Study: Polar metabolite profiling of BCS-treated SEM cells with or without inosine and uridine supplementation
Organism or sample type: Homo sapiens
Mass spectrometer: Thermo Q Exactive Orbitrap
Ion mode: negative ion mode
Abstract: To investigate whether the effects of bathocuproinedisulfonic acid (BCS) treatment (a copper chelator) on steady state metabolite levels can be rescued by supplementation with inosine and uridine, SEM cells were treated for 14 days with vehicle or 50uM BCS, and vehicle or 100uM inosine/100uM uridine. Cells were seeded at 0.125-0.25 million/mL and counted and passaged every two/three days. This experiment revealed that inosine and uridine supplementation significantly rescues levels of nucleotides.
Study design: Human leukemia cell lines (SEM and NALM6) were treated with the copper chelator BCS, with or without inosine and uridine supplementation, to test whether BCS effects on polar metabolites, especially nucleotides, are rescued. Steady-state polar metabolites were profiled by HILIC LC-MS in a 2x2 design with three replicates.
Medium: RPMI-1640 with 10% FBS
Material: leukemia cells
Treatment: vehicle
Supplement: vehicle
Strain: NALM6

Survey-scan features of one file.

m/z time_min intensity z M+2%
171.001 13.20 4.1e4 - -
309.915 13.20 3.9e4 - -
138.021 13.22 8.4e5 - -
99.009 13.22 6.5e5 - -
436.081 13.22 5.9e4 - -
329.846 13.22 5.7e4 - -
495.080 13.22 4.9e4 - -
130.089 13.22 4.9e4 - -
239.020 13.24 6.7e4 - -
375.057 13.24 4.4e4 - -
480.071 13.24 4.2e4 - -
181.993 13.24 4.2e4 - -
116.009 13.24 3.8e4 - -
244.987 13.24 3.5e4 - -
255.015 13.24 3.3e4 - -
169.027 13.24 3.2e4 - -
257.030 13.26 2.6e5 - -
533.078 13.26 8.8e4 - -
189.956 13.26 5.1e4 - -
197.978 13.26 4.4e4 - -
261.966 13.26 4.1e4 - -
151.995 13.26 4.1e4 - -
187.959 13.28 1.8e5 - -
181.015 13.28 7.9e4 - -
332.034 13.28 7.3e4 - -
210.034 13.28 3.7e4 - -
275.041 13.30 1.0e6 1 3
382.965 13.30 1.5e5 - -
315.036 13.30 7.4e4 - -
403.052 13.30 5.2e4 - -
261.061 13.30 4.4e4 - -
191.012 13.30 4.1e4 - -
329.015 13.30 3.6e4 - -
164.985 13.30 3.4e4 - -
346.042 13.30 3.3e4 - -
231.948 13.32 1.1e6 1 36
435.078 13.32 3.0e5 - -
433.062 13.32 1.3e5 - -
331.844 13.32 7.9e4 - -
179.000 13.32 7.3e4 - -
215.020 13.32 6.0e4 - -
516.966 13.32 5.5e4 - -
437.057 13.32 4.7e4 - -
124.018 13.32 4.4e4 - -
442.017 13.32 3.5e4 - -
394.944 13.34 4.8e4 - -
308.026 13.34 4.4e4 - -
218.945 13.34 3.5e4 - -
197.980 13.34 3.1e4 - -
206.031 13.34 3.0e4 - -
220.147 13.34 2.7e4 - -
227.020 13.36 2.9e5 - -
197.010 13.36 1.9e5 - -
273.062 13.36 1.0e5 - -
371.975 13.36 5.3e4 - -
314.006 13.36 4.7e4 - -
318.047 13.36 4.7e4 - -
189.041 13.36 4.4e4 - -
431.047 13.38 1.0e5 - -
291.072 13.38 7.6e4 - -
373.972 13.38 3.3e4 - -
216.982 13.38 3.0e4 - -
237.004 13.40 3.5e4 - -
216.015 13.40 2.7e4 - -
89.024 13.42 7.0e5 - -
173.083 13.42 3.1e4 - -
155.011 13.42 2.7e4 - -
87.009 13.44 5.6e5 - -
175.036 13.44 3.1e4 - -
111.030 13.44 2.8e4 - -
175.034 13.46 8.4e4 - -
351.057 13.46 4.9e4 - -
258.008 13.46 4.4e4 - -
174.964 13.46 3.9e4 - -
201.005 13.46 3.4e4 - -
239.141 13.46 2.9e4 - -
80.965 13.48 8.6e5 - -
359.026 13.48 1.4e5 1 -
287.041 13.48 7.9e4 - -
175.032 13.48 7.0e4 - -
145.100 13.48 4.4e4 - -
241.218 13.48 2.8e4 - -
188.021 13.48 2.8e4 - -
121.001 13.48 2.7e4 - -
96.960 13.50 7.6e5 - -
153.114 13.50 1.5e5 - -
315.000 13.50 8.2e4 - -
247.046 13.50 4.2e4 - -
113.037 13.50 4.0e4 - -
166.045 13.50 3.8e4 - -
265.148 13.50 3.4e4 - -
159.067 13.50 3.1e4 - -
427.958 13.50 2.9e4 - -
132.032 13.50 2.8e4 - -
269.030 13.52 4.9e4 - -
130.016 13.52 3.8e4 - -
331.031 13.54 4.9e5 - -
393.031 13.54 8.8e4 - -
385.042 13.54 7.6e4 - -
377.036 13.54 7.5e4 - -
226.182 13.54 4.3e4 - -
259.977 13.54 4.1e4 - -
120.974 13.54 4.1e4 - -
345.047 13.54 3.6e4 - -
210.973 13.56 8.6e4 - -
388.945 13.56 6.7e4 - -
311.004 13.56 4.3e4 - -
197.997 13.56 4.3e4 - -
203.021 13.56 3.5e4 - -
401.057 13.56 3.3e4 - -
272.883 13.56 3.1e4 - -
394.987 13.58 6.5e4 - -
395.046 13.58 5.4e4 - -
229.036 13.58 4.8e4 - -
274.029 13.58 4.1e4 - -
426.022 13.58 3.5e4 - -
215.998 13.58 3.0e4 - -
331.067 13.58 2.6e4 - -
259.009 13.60 3.4e5 1 -
479.048 13.60 4.6e4 - -
173.047 13.60 4.3e4 - -
218.945 13.60 2.9e4 - -
477.052 13.60 2.9e4 - -
359.043 13.60 2.5e4 - -
259.921 13.62 3.2e4 - -
273.025 13.64 2.9e5 - -
428.933 13.64 3.5e4 - -
336.058 13.66 2.0e5 1 -
380.047 13.66 9.5e4 - -
222.041 13.66 3.2e4 - -
311.880 13.66 3.2e4 - -
317.015 13.68 1.4e5 - -
175.020 13.68 6.0e4 - -
394.944 13.68 6.0e4 - -
347.008 13.68 5.8e4 - -
370.042 13.68 5.3e4 - -
492.932 13.68 3.9e4 - -
111.030 13.68 2.8e4 - -
442.963 13.68 2.7e4 - -
265.056 13.68 2.5e4 - -
206.047 13.70 3.5e4 - -
198.987 13.70 3.4e4 - -
576.067 13.70 3.1e4 - -
355.053 13.70 3.0e4 - -
108.023 13.70 3.0e4 - -
394.757 13.70 2.7e4 - -
153.993 13.70 2.6e4 - -
369.008 13.72 6.5e4 - -
445.062 13.72 3.4e4 - -
276.932 13.72 3.2e4 - -
221.083 13.72 2.9e4 - -
205.000 13.72 2.7e4 - -
112.990 13.74 3.1e5 - -
185.083 13.74 4.1e4 - -
243.015 13.74 3.6e4 - -
463.073 13.74 3.5e4 - -
427.957 13.74 2.5e4 - -
285.025 13.76 3.9e5 1 -
271.009 13.76 1.2e5 - -
241.218 13.76 4.0e4 - -
379.052 13.76 3.7e4 - -
215.986 13.76 3.5e4 - -
134.896 13.76 2.9e4 - -
533.078 13.76 2.7e4 - -
194.047 13.76 2.7e4 - -
319.013 13.78 1.3e5 - -
171.001 13.78 4.4e4 - -
169.989 13.78 3.6e4 - -
123.030 13.78 3.0e4 - -
166.052 13.78 2.9e4 - -
277.020 13.78 2.7e4 - -
335.008 13.80 1.0e5 - -
140.984 13.80 5.4e4 - -
152.982 13.80 3.7e4 - -
165.032 13.80 3.4e4 - -
314.886 13.80 2.5e4 - -
231.051 13.82 4.5e4 - -
185.119 13.82 3.7e4 - -
98.743 13.82 2.6e4 - -
333.046 13.84 2.1e5 - -
282.993 13.84 5.2e4 - -
136.864 13.84 2.8e4 - -
118.024 13.84 2.7e4 - -
541.068 13.86 1.1e5 1 -
359.062 13.86 3.6e4 - -
220.147 13.86 3.3e4 - -
184.026 13.86 3.0e4 - -
123.021 13.86 3.0e4 - -
102.020 13.88 3.2e4 - -
183.000 13.88 2.7e4 - -
130.052 13.88 2.5e4 - -
426.022 13.90 3.9e4 - -
164.029 13.90 3.4e4 - -
155.948 13.90 2.6e4 - -
87.009 13.92 5.3e5 - -
100.012 13.92 3.9e4 - -
130.089 13.92 3.9e4 - -
387.057 13.92 3.8e4 - -
217.977 13.92 3.4e4 - -
258.008 13.92 3.3e4 - -
